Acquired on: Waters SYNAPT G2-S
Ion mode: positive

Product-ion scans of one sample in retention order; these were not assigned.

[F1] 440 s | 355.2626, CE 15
#mz,height
77.0394,39.8
105.0708,54.5
107.0866,46.7
119.0830,42.8
120.0555,37.9
126.0231,47.4
131.0857,51.6
136.0868,39.9
141.0671,33.9
143.0869,63.3
145.1024,46.7
157.1001,66.2
183.1197,75.9
187.1481,59.4
194.1043,37.9
196.1253,36.0
199.1456,76.9
210.1342,37.9
211.1492,60.4
213.0366,37.9
213.1617,49.6
217.1555,42.8
229.1577,77.8
247.1471,37.0
263.1765,47.7
268.0608,37.9
297.0665,44.8
355.2609,100.0

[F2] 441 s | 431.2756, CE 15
#mz,height
91.0542,61.1
117.0690,42.7
125.0347,34.9
143.0896,55.4
146.1067,100.0
154.9021,35.9
161.1160,33.0
165.0511,78.6
171.1174,55.4
197.1163,33.0
215.1422,41.5
239.1775,56.2
260.0274,45.6
264.2091,34.0
264.2725,33.0
268.0032,33.0
285.1438,54.4
301.0962,55.4
314.2695,85.4
321.0141,55.4
338.4212,37.9
359.1833,37.9
387.2688,52.0
394.1393,49.5
395.2998,47.6
400.2032,43.7
404.3016,53.4
413.1838,43.7

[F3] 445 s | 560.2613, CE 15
#mz,height
470.0913,1.0
518.2250,0.7
542.2476,2.9
542.2625,0.7
543.2557,0.7
544.1839,0.7
554.2419,1.5
560.2612,100.0

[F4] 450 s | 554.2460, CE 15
#mz,height
147.1791,2.9
429.2378,2.7
498.1943,2.3
500.2120,35.7
501.2181,11.8
502.2121,7.2
518.2238,17.0
519.2263,6.5
536.2324,38.7
537.2363,11.4
538.2260,2.8
538.2432,1.9
554.2441,100.0

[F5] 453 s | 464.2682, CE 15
#mz,height
119.0869,51.4
126.0221,100.0
131.0872,29.0
143.0852,28.7
145.1024,37.8
157.0999,52.5
171.1175,50.6
183.1186,32.7
184.1212,31.1
185.1334,38.0
197.1313,33.2
199.1492,30.6
200.1514,41.4
209.1319,54.4
210.1373,74.3
213.1661,42.6
214.1673,38.0
225.1608,35.5
226.1690,29.7
227.1785,29.7
294.2312,30.9
320.2447,56.1
337.2484,30.6
337.2542,53.6
338.2538,83.9
338.2603,36.9
339.2589,47.3
464.2702,81.9

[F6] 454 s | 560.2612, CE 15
#mz,height
541.2278,0.5
542.2444,1.3
542.2559,2.2
543.2523,1.0
545.1842,0.9
554.2458,0.9
560.2604,100.0

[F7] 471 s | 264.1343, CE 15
#mz,height
96.0811,67.9
118.9174,52.3
128.9469,45.3
132.9057,66.0
133.0775,49.0
133.1499,49.0
133.9102,60.4
134.0964,62.3
142.0372,58.5
148.9878,50.9
149.0955,50.6
150.9092,77.3
151.0045,39.6
155.0879,81.2
156.8899,62.3
163.0358,64.2
163.1112,45.3
167.0851,81.2
169.9353,58.5
183.9415,69.8
184.1816,43.4
207.0775,100.0
213.1292,39.6
222.0406,47.2
224.0755,58.5
231.0792,45.3
240.1225,41.5
246.9894,47.2

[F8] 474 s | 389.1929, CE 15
#mz,height
79.0540,6.1
95.0185,5.0
126.0905,4.0
136.9312,6.7
138.9825,4.4
149.0255,4.5
157.1020,4.8
165.0469,6.5
209.1274,8.0
263.1321,6.8
278.9566,8.7
281.0874,5.8
292.0601,5.8
292.2064,6.9
293.1865,10.9
294.0540,5.5
302.1853,20.6
346.1183,8.1
347.1189,5.4
348.1204,43.0
349.1252,11.0
350.1151,18.3
350.1237,4.7
351.1279,5.9
376.2589,100.0
389.1913,11.1

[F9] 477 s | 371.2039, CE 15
#mz,height
81.0689,0.5
85.0285,11.4
104.0210,0.6
129.0710,0.5
144.1017,1.0
155.0870,0.8
162.1152,0.5
167.0838,0.7
216.1454,0.7
229.2202,0.7
239.8431,0.6
255.2296,1.0
288.1245,0.5
315.2700,0.5
317.1938,0.8
324.1209,0.5
371.2037,100.0

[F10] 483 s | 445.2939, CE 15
#mz,height
110.0723,3.0
133.1013,6.0
143.0840,4.1
145.0999,3.7
145.1062,2.7
147.1168,4.9
149.1005,5.0
157.1004,7.2
159.1160,5.7
171.1204,4.2
175.1141,3.4
177.1280,3.1
181.1045,5.1
183.1167,2.7
183.1554,2.9
195.1176,4.3
196.1150,2.8
200.1586,3.1
243.1770,3.5
253.2036,5.5
255.2091,3.6
271.2091,3.4
285.1841,3.3
324.8019,3.0
331.2401,3.4
407.1975,3.0
428.2584,3.6
445.2929,100.0

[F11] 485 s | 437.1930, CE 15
#mz,height
303.1201,1.6
437.1930,100.0

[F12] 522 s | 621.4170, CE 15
#mz,height
621.4174,100.0

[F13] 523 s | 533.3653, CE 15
#mz,height
533.3652,100.0

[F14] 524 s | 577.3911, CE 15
#mz,height
577.3911,100.0

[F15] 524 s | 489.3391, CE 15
#mz,height
489.3390,100.0

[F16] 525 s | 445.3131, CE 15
#mz,height
445.3131,100.0

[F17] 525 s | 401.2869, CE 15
#mz,height
401.2874,100.0

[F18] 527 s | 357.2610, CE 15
#mz,height
357.2612,100.0

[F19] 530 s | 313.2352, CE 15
#mz,height
100.9682,1.0
111.9672,0.8
116.0557,1.0
124.0310,0.8
127.9663,0.9
141.0680,1.0
149.0457,0.8
154.9004,0.7
155.0618,0.7
184.0744,1.1
187.0026,2.2
205.0171,0.9
227.8674,0.7
229.0533,2.2
240.0808,0.8
240.1007,0.9
240.9971,1.0
243.0622,0.9
247.1160,1.6
253.0475,0.8
257.0403,1.2
261.0773,0.7
267.1115,1.2
267.1818,0.9
281.0131,0.9
300.0514,0.8
301.1018,0.7
313.2349,100.0

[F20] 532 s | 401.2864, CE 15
#mz,height
401.2865,100.0

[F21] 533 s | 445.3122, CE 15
#mz,height
165.0480,3.6
445.3127,100.0

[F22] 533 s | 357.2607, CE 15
#mz,height
122.9744,0.6
357.2607,100.0

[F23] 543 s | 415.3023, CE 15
#mz,height
109.0657,0.5
151.1100,0.6
165.0496,1.4
184.0707,0.6
304.2700,0.6
415.3020,100.0

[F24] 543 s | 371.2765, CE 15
#mz,height
86.0957,0.5
107.0741,0.5
165.0460,0.6
166.0625,0.5
184.0739,0.9
237.0875,0.6
252.9498,0.8
313.2434,0.6
371.2760,100.0

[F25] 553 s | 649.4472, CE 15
#mz,height
86.0972,1.1
124.9992,0.7
184.0738,8.2
185.0759,1.0
649.4476,100.0

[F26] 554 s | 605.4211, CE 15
#mz,height
86.0965,1.3
125.0011,0.8
184.0734,8.2
437.2345,0.8
605.4218,100.0

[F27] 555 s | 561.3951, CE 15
#mz,height
393.2075,1.3
423.3094,1.6
561.3953,100.0

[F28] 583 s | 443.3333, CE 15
#mz,height
425.2628,1.0
443.3339,100.0

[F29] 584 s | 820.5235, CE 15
#mz,height
184.0737,38.3
600.5007,2.8
637.4625,6.1
638.4531,4.9
761.4501,49.0
762.4547,28.3
763.4496,14.1
820.5245,100.0

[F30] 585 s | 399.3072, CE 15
#mz,height
120.0804,1.0
399.3072,100.0

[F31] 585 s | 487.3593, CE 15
#mz,height
487.3273,0.7
487.3588,100.0

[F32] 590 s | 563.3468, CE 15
#mz,height
89.0611,8.4
95.0875,12.4
104.1046,6.4
104.1079,17.8
115.0698,6.1
166.0630,5.4
167.9021,8.2
184.0741,25.0
341.3083,6.6
359.2959,6.2
419.2716,6.6
425.3254,92.3
441.8033,9.5
444.7819,11.1
445.2413,8.7
458.7000,6.9
461.2259,5.5
481.7303,7.9
489.2236,12.9
490.2335,10.2
503.2388,8.8
503.2907,6.2
503.3056,11.7
504.2501,23.0
504.2623,11.2
505.2415,7.7
505.2590,13.3
563.3508,100.0

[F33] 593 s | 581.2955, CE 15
#mz,height
184.0735,1.1
439.3332,0.6
439.3456,1.3
440.3415,1.8
440.3552,0.6
581.2961,100.0

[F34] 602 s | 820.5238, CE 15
#mz,height
86.0968,12.4
125.0034,3.7
162.9579,7.9
166.0647,5.6
184.0732,90.6
184.0788,15.7
185.0769,7.3
247.2459,5.6
492.9819,4.1
494.5741,3.8
548.6908,4.1
601.5140,5.2
637.4556,5.8
637.5197,4.7
640.4742,4.8
761.4337,11.6
761.4510,68.9
762.4389,7.0
762.4532,24.4
763.4644,57.2
764.4497,6.0
764.4684,16.6
805.6389,4.1
820.5197,100.0

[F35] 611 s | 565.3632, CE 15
#mz,height
127.0504,9.5
149.0588,10.8
163.0344,5.4
173.1304,6.4
184.0764,6.7
210.8397,5.4
256.2485,6.4
278.0480,10.5
287.0927,6.1
288.8984,7.8
301.1214,16.9
343.1112,16.2
358.0891,7.1
432.1022,18.6
435.3042,9.5
447.9236,6.4
458.1239,5.4
464.2911,9.1
483.7764,5.1
504.2757,8.8
513.2953,9.5
523.2412,7.8
565.3564,100.0
565.3715,78.0

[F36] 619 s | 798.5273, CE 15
#mz,height
86.0971,4.2
184.0757,5.1
575.5032,3.5
576.5057,8.9
615.4651,3.8
737.4503,14.8
738.4538,83.9
739.4538,57.7
740.4426,5.0
740.4592,14.9
796.5171,11.1
798.5275,100.0

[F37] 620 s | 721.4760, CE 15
#mz,height
146.9818,15.4
575.5031,27.7
576.4965,6.3
576.5091,4.3
597.4851,92.5
598.4866,31.3
599.4901,4.9
721.4744,100.0

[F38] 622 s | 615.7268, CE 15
#mz,height
51.0045,29.1
51.0249,25.6
51.0280,36.5
51.0310,35.1
283.2560,28.1
317.6603,100.0
377.2141,29.1
379.2187,33.0
385.2462,29.1
391.9046,57.3
394.9047,37.9
438.0918,27.2
476.4105,42.7
479.2386,50.5
500.9849,26.2
507.2830,26.2
507.5477,36.9
513.7606,31.1
519.5961,26.2
530.5911,35.0
539.4543,27.2
564.4584,36.9
570.4959,28.1
571.8590,43.7
573.3444,74.8
588.3664,29.1
593.6955,37.4
614.0400,52.4

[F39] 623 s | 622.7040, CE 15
#mz,height
81.0708,26.4
82.0759,71.7
93.0715,42.6
96.9895,35.8
100.0212,41.5
105.0719,47.2
119.0881,47.2
222.0915,94.3
245.1884,41.5
322.3252,41.5
366.7849,35.8
436.4310,26.4
437.2790,35.8
490.2584,28.3
525.4203,54.7
602.7081,100.0
604.0964,47.2
604.1576,84.9
605.7917,45.3

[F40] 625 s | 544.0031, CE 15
#mz,height
133.0863,3.1
155.8493,1.9
291.1171,1.5
319.8118,1.9
321.2507,1.0
352.9176,1.3
353.6907,1.7
377.2100,1.4
377.2253,1.4
379.4441,2.0
390.3054,1.2
421.2427,1.2
423.1041,1.2
441.3277,1.3
449.2285,1.6
455.8918,1.2
459.2891,1.0
478.3885,1.4
487.2850,1.3
494.0734,1.1
494.5850,1.0
503.9552,1.4
504.0382,1.2
516.7941,2.0
517.1415,1.0
519.7692,1.0
533.5095,1.3
544.0038,100.0

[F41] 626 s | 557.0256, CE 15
#mz,height
133.0893,37.5
136.0787,33.1
203.0662,51.4
241.9055,33.3
295.2070,37.5
320.2096,45.8
333.3293,22.2
367.3920,40.3
369.1455,40.3
384.3809,23.6
387.4652,34.7
441.4615,26.4
448.1164,33.3
449.3712,43.1
457.2994,33.3
484.5240,31.9
485.7635,59.7
491.5421,33.3
499.7345,31.9
504.2049,44.4
510.7532,33.3
513.9196,37.5
529.1995,31.9
529.3224,37.5
535.3165,100.0
535.4142,48.6
538.6625,36.1
553.3857,59.7

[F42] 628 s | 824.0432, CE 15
#mz,height
184.0732,100.0
229.1799,10.3
272.0695,12.9
377.1864,14.6
443.3081,10.6
514.2561,13.2
521.4134,13.2
550.3235,25.1
572.4652,10.6
599.8783,24.8
633.7887,16.9
639.4958,14.6
639.5940,11.6
696.4786,17.9
703.8583,10.9
723.4813,9.9
732.4266,31.1
740.8200,13.2
757.5511,19.5
763.4740,20.8
764.4476,39.4
764.4622,23.1
765.4665,23.6
765.4791,10.2
767.4356,12.9
767.4897,41.3
806.5453,13.9
822.5422,26.1

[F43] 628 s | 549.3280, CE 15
#mz,height
98.9797,8.3
104.1059,32.4
125.0039,15.7
163.8572,20.8
169.9601,7.4
184.0750,100.0
312.0899,10.7
330.1420,15.3
382.3344,6.9
396.0799,6.5
425.2283,10.2
436.3080,13.4
458.9703,9.7
469.3845,12.5
511.2967,12.0
532.4733,16.7
534.3914,17.1
535.3930,12.5

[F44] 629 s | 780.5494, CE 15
#mz,height
146.9828,10.1
184.0741,8.6
575.5020,14.6
576.5052,5.6
597.4833,47.9
598.4875,18.3
599.4955,5.4
721.4764,36.1
722.4797,17.5
723.4829,2.0
780.5487,100.0

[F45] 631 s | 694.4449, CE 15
#mz,height
213.8867,0.8
387.3056,1.0
416.1199,0.8
427.2816,0.7
464.1164,0.6
475.3852,0.7
493.8637,1.4
499.5732,1.0
524.1475,1.1
526.4650,0.7
534.6296,0.8
570.9499,0.7
573.0793,0.7
595.0542,0.7
599.4503,1.3
600.6013,0.9
614.8896,0.6
618.8032,1.4
629.8927,0.9
631.3818,0.6
633.5795,1.5
633.6750,1.0
658.5052,0.6
660.8851,0.8
666.3879,0.7
669.9937,1.3
690.7990,0.7
694.4455,100.0

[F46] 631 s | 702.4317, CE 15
#mz,height
79.0546,13.2
124.9935,9.9
184.0750,59.9
275.8088,5.2
308.2644,5.4
428.3575,5.4
429.3826,5.4
456.2996,4.6
516.2820,6.8
545.4874,6.8
559.3275,6.4
568.2095,4.6
599.2673,5.2
600.1099,5.2
611.8795,4.8
631.6157,7.9
638.1661,8.9
661.1772,15.7
666.6904,5.4
668.2748,6.6
672.4268,16.4
676.2159,5.8
687.1175,7.7
687.5589,6.0
694.4271,9.7
695.0609,4.8
700.9117,9.3
702.4286,100.0

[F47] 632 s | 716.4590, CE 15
#mz,height
83.0479,15.7
86.0962,14.8
132.9026,14.8
184.0731,29.2
261.1547,10.7
426.3242,17.6
458.9019,18.1
469.6558,10.7
506.9681,10.2
520.3852,13.0
539.2897,11.1
573.4855,19.0
576.5049,25.0
577.5070,10.9
577.5183,28.2
577.5275,11.0
578.5342,10.2
609.3693,14.8
628.4036,17.1
632.8683,18.5
633.1964,44.4
647.5914,13.4
650.4257,14.4
659.9078,19.0
673.4338,19.4
673.6837,14.4
702.3397,14.8
716.4547,100.0

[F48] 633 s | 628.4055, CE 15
#mz,height
144.8590,2.1
148.9223,1.5
162.0087,2.2
270.2408,1.8
281.7775,1.8
282.2410,1.5
322.2960,1.5
331.7830,1.7
352.7246,2.0
444.1596,1.5
459.3593,1.7
476.9095,1.5
483.7856,1.8
520.1758,2.4
525.0272,2.2
526.7769,1.9
531.6886,1.5
556.3286,1.5
571.4355,2.3
573.2324,2.1
580.3979,1.8
587.6457,2.6
593.7288,2.0
601.0041,3.5
602.4775,1.5
607.3740,1.4
621.0070,2.6
628.4054,100.0

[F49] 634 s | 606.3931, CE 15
#mz,height
68.9983,0.7
97.0238,0.8
230.2124,0.8
237.1709,0.6
370.8858,1.8
373.1030,0.6
404.6707,1.1
410.4287,0.8
439.3665,0.6
442.4128,0.6
445.2945,1.2
452.1272,0.9
466.8848,0.7
472.4971,0.7
476.3290,0.9
480.7465,1.6
485.8975,0.7
504.3917,0.8
508.0155,0.9
517.7663,0.9
520.3492,0.6
542.3720,0.9
554.6064,0.6
564.5457,1.3
568.0084,0.7
579.4612,0.6
588.0644,0.8
606.3935,100.0

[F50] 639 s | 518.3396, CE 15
#mz,height
73.0155,22.4
90.9750,43.2
175.1521,73.6
233.0230,43.2
250.0657,96.0
251.0453,100.0
251.0509,22.8
258.1302,46.4
261.9998,57.6
275.2017,38.4
277.1753,24.0
292.1204,49.6
299.1872,56.0
319.3632,75.2
363.1753,36.8
363.1933,27.2
418.2348,43.2
421.2493,41.6
459.2328,33.6
475.2113,28.8
478.3208,51.2
486.2630,30.4
488.3576,32.0
503.3821,25.6

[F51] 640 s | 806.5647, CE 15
#mz,height
86.0989,10.1
146.9788,12.2
146.9840,13.3
184.0712,35.6
184.0754,57.7
185.0833,11.9
465.2379,5.7
478.3375,11.9
601.5198,22.2
602.5132,6.5
602.5351,6.1
604.9432,5.3
622.4755,6.0
623.4938,41.6
623.5099,14.4
624.4979,22.2
625.5167,8.1
627.4655,13.6
665.4582,5.5
666.5585,6.6
728.7371,8.5
728.8230,9.3
747.4684,6.8
747.4880,41.2
748.4919,37.6
749.4922,12.9
785.5798,7.1
806.5643,100.0
